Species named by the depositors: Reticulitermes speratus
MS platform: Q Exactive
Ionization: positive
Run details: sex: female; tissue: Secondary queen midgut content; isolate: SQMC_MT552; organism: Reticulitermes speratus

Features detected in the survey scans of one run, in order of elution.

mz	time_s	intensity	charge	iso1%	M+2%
788.5453	2246	2.7e4	-	-	-
409.2035	2246	2.6e4	-	-	-
868.6879	2246	2.5e4	-	-	-
380.9487	2246	2.1e4	-	-	-
900.7145	2248	6.7e4	1	67	-
930.7194	2248	5.8e4	-	-	-
377.0185	2248	2.2e4	-	-	-
676.5514	2250	1.3e5	-	-	-
533.3412	2250	5.2e4	-	-	-
262.0689	2250	3.1e4	-	-	-
362.0455	2250	2.6e4	-	-	-
828.5160	2250	2.6e4	-	-	-
251.0467	2250	2.5e4	-	-	-
237.1638	2250	2.5e4	-	-	-
434.8535	2250	2.2e4	-	-	-
725.4731	2252	1.2e5	-	-	-
732.4991	2252	7.1e4	-	-	-
817.4003	2252	6.1e4	-	-	-
650.5716	2252	6.1e4	-	-	-
680.5640	2252	5.3e4	1	59	-
252.8823	2252	5.3e4	-	-	-
741.4466	2252	5.0e4	-	-	-
715.4446	2252	4.9e4	-	-	-
225.1023	2252	4.0e4	-	-	-
734.5946	2252	3.8e4	-	-	-
782.6488	2252	3.7e4	-	-	-
379.0977	2252	2.8e4	-	-	-
302.1962	2252	2.6e4	-	-	-
279.1842	2252	2.6e4	-	-	-
303.2167	2252	2.5e4	-	-	-
267.1591	2252	2.5e4	-	-	-
428.3815	2252	2.4e4	-	-	-
750.6252	2254	1.3e5	1	40	-
683.5018	2254	1.2e5	1	54	-
709.4996	2254	1.2e5	1	43	-
701.4944	2254	8.7e4	1	46	-
768.6351	2254	8.4e4	1	29	-
572.5251	2254	8.1e4	-	-	-
593.4549	2254	7.2e4	-	-	-
524.5405	2254	6.9e4	-	-	-
780.6352	2254	6.0e4	1	51	-
718.4482	2254	6.0e4	1	48	-
667.5272	2254	5.7e4	-	-	-
258.8994	2254	4.6e4	-	-	-
787.4432	2254	4.2e4	-	-	-
247.1046	2254	3.7e4	-	-	-
239.1430	2254	3.2e4	-	-	-
515.1793	2254	2.4e4	-	-	-
323.9570	2254	2.2e4	-	-	-
241.2036	2255	4.4e4	-	-	-
342.9624	2255	4.4e4	-	-	-
329.1206	2255	4.3e4	-	-	-
828.6564	2255	4.0e4	-	-	-
533.8429	2255	3.2e4	-	-	-
872.5432	2255	3.1e4	-	-	-
290.9126	2255	2.6e4	-	-	-
345.1311	2255	2.2e4	-	-	-
568.5665	2260	1.0e5	1	40	-
222.1700	2260	2.5e4	-	-	-
769.5379	2260	2.3e4	-	-	-
325.1776	2261	6.6e4	-	-	-
628.5670	2261	2.9e4	-	-	-
310.8407	2261	2.5e4	-	-	-
610.5771	2263	1.0e5	-	-	-
592.5667	2263	3.0e4	-	-	-
740.5473	2263	2.8e4	-	-	-
603.4965	2265	1.2e5	-	-	-
603.5236	2265	5.5e4	1	45	-
322.8681	2265	3.3e4	-	-	-
304.2628	2265	2.9e4	-	-	-
270.2791	2265	2.6e4	-	-	-
537.5360	2265	2.4e4	-	-	-
580.5669	2267	1.0e5	1	37	-
782.5679	2267	6.5e4	1	49	-
587.5481	2267	5.3e4	1	30	-
912.7085	2267	4.6e4	1	74	-
788.6438	2267	4.6e4	-	-	-
618.5221	2267	4.4e4	-	-	-
798.5411	2267	4.4e4	-	-	-
809.5697	2267	3.6e4	-	-	-
602.5487	2267	3.6e4	-	-	-
744.6350	2267	3.4e4	-	-	-
749.6186	2267	3.0e4	-	-	-
477.2237	2267	2.9e4	-	-	-
660.5571	2269	4.9e4	-	-	-
304.2715	2269	2.2e4	-	-	-
633.5826	2271	5.9e4	-	-	-
612.5204	2271	3.8e4	-	-	-
742.5746	2271	3.3e4	-	-	-
337.1960	2271	2.7e4	-	-	-
607.4703	2271	2.6e4	-	-	-
668.6196	2271	2.5e4	-	-	-
574.5561	2273	9.3e4	-	-	-
320.8696	2275	8.1e4	-	-	-
714.5881	2275	5.4e4	1	54	-
348.9220	2275	3.0e4	-	-	-
465.3342	2275	2.9e4	-	-	-
765.5648	2275	2.9e4	-	-	-
251.0002	2275	2.4e4	-	-	-
395.0715	2275	2.3e4	-	-	-
